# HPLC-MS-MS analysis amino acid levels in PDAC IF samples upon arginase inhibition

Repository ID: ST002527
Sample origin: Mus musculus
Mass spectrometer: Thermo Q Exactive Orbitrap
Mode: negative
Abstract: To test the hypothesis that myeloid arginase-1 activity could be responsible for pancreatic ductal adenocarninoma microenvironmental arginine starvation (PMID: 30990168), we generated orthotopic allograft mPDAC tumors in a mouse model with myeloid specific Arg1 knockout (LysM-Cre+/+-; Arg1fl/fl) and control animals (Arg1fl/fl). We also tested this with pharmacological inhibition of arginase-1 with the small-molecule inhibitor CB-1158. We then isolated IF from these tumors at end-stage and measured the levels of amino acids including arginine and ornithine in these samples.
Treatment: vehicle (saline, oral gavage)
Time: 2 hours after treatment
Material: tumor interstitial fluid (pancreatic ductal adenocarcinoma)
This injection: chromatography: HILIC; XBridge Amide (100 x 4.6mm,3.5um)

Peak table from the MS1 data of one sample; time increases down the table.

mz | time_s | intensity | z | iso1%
155.0084 | 679 | 1.7e4 | - | -
100.9609 | 679 | 1.7e4 | - | -
277.1811 | 679 | 1.6e4 | - | -
133.0408 | 679 | 1.6e4 | - | -
132.9543 | 681 | 3.2e4 | - | -
78.9192 | 681 | 1.5e4 | - | -
318.8584 | 681 | 1.5e4 | - | -
134.8948 | 682 | 3.9e5 | - | -
141.0080 | 682 | 2.4e4 | - | -
141.0293 | 682 | 1.6e4 | - | -
162.9400 | 682 | 1.6e4 | - | -
278.9287 | 682 | 1.5e4 | - | -
398.8248 | 682 | 1.5e4 | - | -
126.9051 | 684 | 2.7e5 | - | -
136.8917 | 684 | 1.1e5 | - | -
86.0000 | 684 | 5.8e4 | - | -
176.8434 | 684 | 4.8e4 | - | -
137.0245 | 684 | 4.0e4 | - | -
254.0154 | 684 | 2.7e4 | - | -
117.9287 | 684 | 1.9e4 | - | -
74.0249 | 686 | 6.1e5 | - | -
135.8948 | 686 | 4.8e4 | - | -
178.8435 | 686 | 3.9e4 | - | -
60.0198 | 686 | 3.6e4 | - | -
254.9740 | 686 | 1.7e4 | - | -
243.0986 | 686 | 1.6e4 | - | -
141.0118 | 687 | 9.5e4 | - | -
89.0344 | 687 | 5.5e4 | - | -
141.0792 | 687 | 3.6e4 | - | -
140.9864 | 687 | 3.3e4 | - | -
156.9845 | 687 | 3.2e4 | - | -
330.9560 | 687 | 3.1e4 | - | -
119.0305 | 687 | 2.6e4 | - | -
132.9003 | 687 | 2.2e4 | - | -
116.0675 | 687 | 1.7e4 | - | -
393.2783 | 687 | 1.5e4 | - | -
119.0171 | 689 | 7.3e5 | - | -
88.0043 | 689 | 8.2e4 | - | -
122.0329 | 689 | 4.9e4 | - | -
201.1358 | 689 | 4.4e4 | - | -
125.9002 | 689 | 3.4e4 | - | -
241.0306 | 689 | 3.0e4 | - | -
101.0243 | 690 | 7.0e5 | - | -
89.0471 | 690 | 9.5e4 | - | -
136.8630 | 690 | 2.7e4 | - | -
119.0394 | 690 | 2.7e4 | - | -
211.9310 | 690 | 2.5e4 | - | -
192.9586 | 692 | 6.1e4 | - | -
288.9086 | 692 | 4.5e4 | - | -
294.9417 | 692 | 2.2e4 | - | -
417.2134 | 692 | 1.8e4 | - | -
158.0461 | 692 | 1.6e4 | - | -
238.9116 | 693 | 4.1e4 | - | -
219.0074 | 693 | 1.9e4 | - | -
292.8996 | 693 | 1.9e4 | - | -
235.9737 | 693 | 1.7e4 | - | -
312.8983 | 693 | 1.6e4 | - | -
135.9211 | 693 | 1.5e4 | - | -
178.9451 | 695 | 1.3e5 | - | -
142.9989 | 695 | 6.3e4 | - | -
236.9161 | 695 | 3.8e4 | - | -
240.9078 | 695 | 1.7e4 | - | -
132.9543 | 696 | 2.3e4 | - | -
290.9040 | 696 | 2.3e4 | - | -
296.9376 | 696 | 2.2e4 | - | -
257.1144 | 696 | 1.8e4 | - | -
176.9494 | 698 | 1.9e5 | - | -
156.9842 | 698 | 3.2e4 | - | -
134.9486 | 698 | 2.2e4 | - | -
177.9490 | 698 | 2.2e4 | - | -
141.0117 | 699 | 7.1e4 | - | -
61.9866 | 699 | 2.5e4 | - | -
130.0824 | 699 | 2.4e4 | - | -
136.1015 | 701 | 2.4e4 | - | -
133.0191 | 701 | 1.5e4 | - | -
89.0019 | 702 | 9.3e4 | - | -
89.0371 | 702 | 5.3e4 | - | -
140.9725 | 702 | 2.7e4 | - | -
89.0235 | 704 | 5.6e5 | - | -
223.0711 | 704 | 6.5e4 | - | -
138.0564 | 704 | 2.2e4 | - | -
229.0118 | 704 | 1.8e4 | - | -
243.0988 | 704 | 1.7e4 | - | -
162.0491 | 704 | 1.6e4 | - | -
131.0905 | 705 | 1.8e5 | 1 | 7
89.0480 | 705 | 8.7e4 | - | -
251.9810 | 705 | 3.3e4 | - | -
241.2173 | 705 | 2.3e4 | - | -
434.2663 | 705 | 1.7e4 | - | -
320.0478 | 705 | 1.6e4 | - | -
138.0877 | 707 | 2.8e5 | - | -
138.0508 | 707 | 1.5e5 | - | -
114.9363 | 707 | 4.7e4 | - | -
131.0772 | 707 | 2.9e4 | - | -
221.1000 | 707 | 2.4e4 | - | -
155.0464 | 707 | 2.4e4 | - | -
170.9024 | 707 | 1.9e4 | - | -
393.2779 | 707 | 1.8e4 | - | -
185.1185 | 707 | 1.6e4 | - | -
135.0301 | 708 | 2.2e5 | - | -
154.0623 | 708 | 1.6e5 | - | -
138.0853 | 708 | 1.2e5 | - | -
138.1022 | 708 | 9.7e4 | - | -
192.0232 | 708 | 3.6e4 | - | -
294.0291 | 708 | 2.8e4 | - | -
85.0082 | 708 | 2.7e4 | - | -
60.9930 | 708 | 2.5e4 | - | -
394.0604 | 708 | 2.1e4 | - | -
185.0457 | 708 | 2.1e4 | - | -
206.0812 | 708 | 1.9e4 | - | -
97.9754 | 708 | 1.7e4 | - | -
375.1629 | 708 | 1.7e4 | - | -
131.1382 | 708 | 1.6e4 | - | -
119.0171 | 710 | 6.6e5 | - | -
138.0991 | 710 | 4.4e5 | - | -
92.9280 | 710 | 1.8e5 | - | -
196.0520 | 710 | 1.8e5 | - | -
299.1762 | 710 | 1.2e5 | - | -
138.0831 | 710 | 7.0e4 | - | -
165.0406 | 710 | 6.3e4 | - | -
213.0857 | 710 | 6.3e4 | - | -
198.0491 | 710 | 6.0e4 | - | -
318.0738 | 710 | 5.2e4 | - | -
146.0250 | 710 | 2.7e4 | - | -
178.0862 | 710 | 2.6e4 | - | -
274.0263 | 710 | 2.4e4 | - | -
235.0670 | 710 | 2.4e4 | - | -
165.0670 | 710 | 2.2e4 | - | -
233.9787 | 710 | 2.2e4 | - | -
137.0408 | 710 | 2.1e4 | - | -
184.0615 | 710 | 1.9e4 | - | -
90.0307 | 710 | 1.9e4 | - | -
189.0412 | 710 | 1.8e4 | - | -
187.1203 | 710 | 1.5e4 | - | -
195.0511 | 711 | 2.6e5 | - | -
127.0013 | 711 | 1.8e5 | - | -
212.0260 | 711 | 9.7e4 | - | -
89.0344 | 711 | 6.7e4 | - | -
238.0685 | 711 | 4.7e4 | - | -
209.0302 | 711 | 4.6e4 | - | -
302.0998 | 711 | 4.2e4 | - | -
321.1597 | 711 | 4.0e4 | - | -
136.0932 | 711 | 3.0e4 | - | -
334.0478 | 711 | 2.8e4 | - | -
258.0522 | 711 | 2.5e4 | - | -
123.0273 | 711 | 1.9e4 | - | -
96.0092 | 711 | 1.8e4 | - | -
236.0705 | 713 | 6.2e5 | - | -
137.0965 | 713 | 6.0e5 | - | -
234.0813 | 713 | 2.5e5 | - | -
312.0589 | 713 | 2.0e5 | 1 | 13
163.0736 | 713 | 1.7e5 | - | -
296.0828 | 713 | 1.2e5 | - | -
315.1503 | 713 | 9.4e4 | - | -
89.0556 | 713 | 9.1e4 | - | -
276.1284 | 713 | 7.0e4 | - | -
229.0595 | 713 | 5.5e4 | - | -
354.1062 | 713 | 4.9e4 | - | -
89.0158 | 713 | 4.5e4 | - | -
214.0233 | 713 | 4.1e4 | - | -
132.0797 | 713 | 4.1e4 | - | -
219.0932 | 713 | 3.0e4 | - | -
397.1536 | 713 | 3.0e4 | - | -
336.0952 | 713 | 2.5e4 | - | -
277.1943 | 713 | 2.5e4 | - | -
140.9862 | 713 | 2.5e4 | - | -
371.1052 | 713 | 2.2e4 | - | -
233.0303 | 713 | 2.1e4 | - | -
138.4282 | 713 | 1.9e4 | - | -
413.1278 | 713 | 1.9e4 | - | -
141.0362 | 713 | 1.8e4 | - | -
136.0870 | 714 | 3.2e4 | - | -
174.0702 | 714 | 3.1e4 | - | -
227.0706 | 714 | 2.3e4 | - | -
381.1796 | 714 | 1.9e4 | - | -
138.0979 | 716 | 3.8e5 | - | -
137.3417 | 716 | 2.9e4 | - | -
159.0858 | 716 | 1.7e4 | - | -
135.0301 | 717 | 2.3e5 | - | -
138.1375 | 717 | 1.7e5 | - | -
132.0305 | 717 | 5.5e4 | - | -
131.0778 | 717 | 4.6e4 | - | -
139.0975 | 717 | 3.2e4 | - | -
143.0543 | 717 | 2.6e4 | - | -
115.0209 | 717 | 2.1e4 | - | -
308.1395 | 717 | 1.9e4 | - | -
74.0249 | 718 | 5.3e5 | - | -
138.0884 | 718 | 3.3e5 | - | -
131.0906 | 718 | 1.9e5 | - | -
189.1245 | 718 | 1.3e5 | 1 | 11
130.0825 | 718 | 2.1e4 | - | -
137.7599 | 718 | 1.8e4 | - | -
128.0528 | 718 | 1.8e4 | - | -
89.0351 | 720 | 6.9e4 | - | -
138.0726 | 720 | 5.7e4 | - | -
137.0246 | 720 | 4.5e4 | - | -
258.1177 | 720 | 2.4e4 | - | -
133.0872 | 720 | 2.1e4 | - | -
292.1656 | 720 | 1.8e4 | - | -
314.0555 | 720 | 1.6e4 | - | -
145.0919 | 721 | 6.3e4 | - | -
114.9364 | 721 | 4.9e4 | - | -
163.0248 | 721 | 2.9e4 | - | -
218.1115 | 721 | 2.1e4 | - | -
173.1184 | 721 | 2.1e4 | - | -
120.0829 | 721 | 1.7e4 | - | -
138.0340 | 723 | 1.4e5 | - | -
146.0458 | 723 | 5.4e4 | - | -
125.9003 | 723 | 4.5e4 | - | -
307.1512 | 723 | 4.0e4 | - | -
138.0571 | 723 | 2.9e4 | - | -
322.1552 | 723 | 2.7e4 | - | -
306.1811 | 723 | 2.5e4 | - | -
165.0891 | 723 | 2.4e4 | - | -
269.2486 | 723 | 2.2e4 | - | -
185.1178 | 723 | 2.0e4 | - | -
344.1956 | 723 | 1.8e4 | - | -
131.0271 | 723 | 1.6e4 | - | -
120.0126 | 723 | 1.5e4 | - | -
88.9937 | 724 | 8.6e4 | - | -
130.0915 | 724 | 2.2e4 | - | -
171.8743 | 724 | 2.0e4 | - | -
327.0776 | 724 | 1.6e4 | - | -
182.1094 | 729 | 1.0e5 | - | -
145.1039 | 729 | 7.6e4 | - | -
89.0148 | 729 | 6.5e4 | - | -
89.0368 | 729 | 5.5e4 | - | -
241.0713 | 729 | 3.1e4 | - | -
145.0783 | 729 | 2.7e4 | - | -
140.9858 | 729 | 2.6e4 | - | -
140.9975 | 729 | 1.9e4 | - | -
130.0510 | 730 | 1.5e5 | - | -
124.9994 | 730 | 4.3e4 | - | -
155.1167 | 730 | 2.0e4 | - | -
285.2708 | 730 | 2.0e4 | - | -
259.0419 | 730 | 1.6e4 | - | -
126.0198 | 730 | 1.6e4 | - | -
173.1045 | 732 | 5.3e5 | 1 | 9
152.1091 | 732 | 1.8e5 | - | -
243.0751 | 732 | 1.3e5 | - | -
146.0956 | 732 | 8.5e4 | - | -
241.0862 | 732 | 5.0e4 | - | -
203.0568 | 732 | 4.6e4 | - | -
235.1154 | 732 | 4.3e4 | - | -
251.0894 | 732 | 4.0e4 | - | -
182.1156 | 732 | 3.2e4 | - | -
130.0824 | 732 | 2.3e4 | - | -
192.0667 | 732 | 2.1e4 | - | -
257.1142 | 732 | 2.0e4 | - | -
230.0758 | 732 | 2.0e4 | - | -
211.0712 | 732 | 1.8e4 | - | -
209.0811 | 732 | 1.7e4 | - | -
74.0249 | 733 | 5.6e5 | - | -
227.1014 | 733 | 1.4e5 | 1 | 11
265.1157 | 733 | 5.5e4 | - | -
319.0637 | 733 | 5.1e4 | - | -
152.1154 | 733 | 4.4e4 | - | -
145.1453 | 733 | 3.2e4 | - | -
145.0337 | 733 | 3.2e4 | - | -
303.0876 | 733 | 2.5e4 | - | -
157.0619 | 733 | 1.8e4 | - | -
119.0171 | 735 | 6.9e5 | - | -
145.1047 | 735 | 8.4e4 | - | -
281.0897 | 735 | 5.6e4 | - | -
219.0891 | 735 | 5.2e4 | - | -
130.0925 | 735 | 2.6e4 | - | -
241.2172 | 735 | 2.5e4 | - | -
257.0452 | 735 | 2.4e4 | - | -
161.0933 | 735 | 2.0e4 | - | -
249.1003 | 735 | 2.0e4 | - | -
310.9484 | 735 | 1.9e4 | - | -
124.0015 | 735 | 1.8e4 | - | -
346.0562 | 735 | 1.6e4 | - | -
255.1077 | 735 | 1.5e4 | - | -
219.0308 | 736 | 2.3e4 | - | -
283.1332 | 736 | 1.9e4 | - | -
159.1139 | 737 | 2.4e5 | 1 | 9
247.1661 | 737 | 4.9e4 | - | -
221.0864 | 739 | 1.9e4 | - | -
269.2487 | 739 | 1.9e4 | - | -
141.0110 | 740 | 5.4e4 | - | -
145.1622 | 740 | 3.0e4 | - | -
186.0773 | 740 | 2.5e4 | - | -
239.0325 | 740 | 1.6e4 | - | -
117.0386 | 740 | 1.6e4 | - | -
215.0149 | 742 | 1.9e4 | - | -
257.2396 | 742 | 1.5e4 | - | -
132.9546 | 743 | 2.4e4 | - | -
145.0342 | 743 | 2.1e4 | - | -
445.1870 | 743 | 1.8e4 | - | -
149.0609 | 743 | 1.5e4 | - | -
94.9250 | 745 | 1.2e5 | - | -
108.9019 | 745 | 7.6e4 | - | -
89.0150 | 745 | 6.2e4 | - | -
141.0115 | 745 | 6.1e4 | - | -
89.0341 | 745 | 6.0e4 | - | -
89.0371 | 745 | 4.9e4 | - | -
198.9756 | 745 | 2.3e4 | - | -
171.0066 | 745 | 1.8e4 | - | -
96.9221 | 745 | 1.7e4 | - | -
257.1144 | 745 | 1.6e4 | - | -
116.0675 | 745 | 1.6e4 | - | -
294.0287 | 745 | 1.6e4 | - | -
120.0350 | 745 | 1.5e4 | - | -
119.0171 | 746 | 6.7e5 | - | -
127.0013 | 746 | 1.7e5 | - | -
145.1048 | 746 | 5.4e4 | - | -
142.9987 | 746 | 4.6e4 | - | -
61.0201 | 746 | 3.4e4 | - | -
97.9735 | 746 | 1.6e4 | - | -
141.0357 | 748 | 1.8e4 | - | -
89.0480 | 749 | 7.9e4 | - | -
140.9862 | 749 | 2.4e4 | - | -
98.9718 | 751 | 7.2e5 | - | -
119.0171 | 751 | 6.8e5 | - | -
403.3071 | 751 | 1.5e4 | - | -
177.9490 | 751 | 1.5e4 | - | -
371.1050 | 752 | 1.6e4 | - | -
130.0227 | 752 | 1.5e4 | - | -
98.9718 | 754 | 6.7e5 | - | -
135.0299 | 754 | 1.2e5 | - | -
178.9451 | 754 | 8.3e4 | - | -
89.0152 | 754 | 5.9e4 | - | -
60.0198 | 754 | 3.3e4 | - | -
138.0348 | 754 | 2.4e4 | - | -
132.9544 | 754 | 2.4e4 | - | -
238.9115 | 754 | 2.3e4 | - | -
154.9284 | 754 | 2.2e4 | - | -
100.9687 | 754 | 2.0e4 | - | -
253.0930 | 754 | 1.7e4 | - | -
140.9975 | 754 | 1.5e4 | - | -
176.9361 | 754 | 1.5e4 | - | -
156.9841 | 755 | 3.0e4 | - | -
210.9830 | 755 | 1.9e4 | - | -
130.0593 | 755 | 1.5e4 | - | -
270.9349 | 757 | 1.8e4 | - | -
89.0436 | 758 | 5.0e4 | - | -
141.0636 | 760 | 1.5e4 | - | -
89.0481 | 761 | 6.5e4 | - | -
60.0196 | 763 | 3.0e4 | - | -
61.0202 | 764 | 3.3e4 | - | -
140.9864 | 764 | 2.8e4 | - | -
207.0511 | 764 | 1.6e4 | - | -
89.0219 | 766 | 2.1e5 | - | -
141.0117 | 766 | 5.5e4 | - | -
323.1464 | 766 | 2.1e4 | - | -
103.0400 | 767 | 4.6e5 | - | -
130.0510 | 767 | 1.5e5 | - | -
89.0437 | 767 | 4.9e4 | - | -
101.0243 | 769 | 6.7e5 | - | -
75.0089 | 769 | 3.5e5 | - | -
103.0400 | 773 | 4.4e5 | - | -
89.0338 | 773 | 4.1e4 | - | -
142.9987 | 773 | 3.7e4 | - | -
138.0499 | 774 | 1.6e4 | - | -
97.9758 | 774 | 1.5e4 | - | -
89.0554 | 776 | 8.7e4 | - | -
89.0480 | 776 | 8.4e4 | - | -
60.0199 | 776 | 2.6e4 | - | -
173.1296 | 776 | 2.1e4 | - | -
194.9557 | 776 | 2.0e4 | - | -
247.9899 | 776 | 1.5e4 | - | -
125.9002 | 777 | 4.0e4 | - | -
89.0024 | 779 | 8.5e4 | - | -
119.0308 | 782 | 3.1e4 | - | -
141.0114 | 784 | 5.6e4 | - | -
113.0357 | 784 | 1.6e4 | - | -
114.0561 | 787 | 7.2e5 | - | -
157.0625 | 787 | 1.9e4 | - | -
103.0400 | 788 | 4.6e5 | - | -
122.0248 | 788 | 5.9e4 | - | -
142.9987 | 788 | 3.3e4 | - | -
280.2364 | 788 | 2.1e4 | - | -
398.0318 | 788 | 1.9e4 | - | -
233.9785 | 788 | 1.6e4 | - | -
418.0181 | 788 | 1.5e4 | - | -
101.0243 | 790 | 6.7e5 | - | -
75.0089 | 790 | 3.7e5 | - | -
73.0296 | 790 | 3.6e5 | - | -
200.9858 | 790 | 1.9e4 | - | -
185.1184 | 790 | 1.6e4 | - | -
96.9221 | 790 | 1.5e4 | - | -
110.8990 | 791 | 5.2e4 | - | -
89.0437 | 791 | 5.1e4 | - | -
140.9714 | 791 | 2.1e4 | - | -
75.0282 | 793 | 1.6e4 | - | -
89.0344 | 794 | 6.6e4 | - | -
142.9985 | 794 | 3.6e4 | - | -
236.9161 | 794 | 3.0e4 | - | -
135.9211 | 794 | 1.5e4 | - | -
98.9718 | 796 | 5.2e5 | - | -
125.9001 | 796 | 4.6e4 | - | -
260.9526 | 797 | 2.0e4 | - | -
296.9374 | 797 | 1.9e4 | - | -
320.9972 | 797 | 1.7e4 | - | -
105.9604 | 797 | 1.6e4 | - | -
103.0400 | 799 | 4.5e5 | - | -
146.9660 | 799 | 1.4e5 | - | -
89.0025 | 799 | 8.8e4 | - | -
155.0084 | 799 | 2.1e4 | - | -
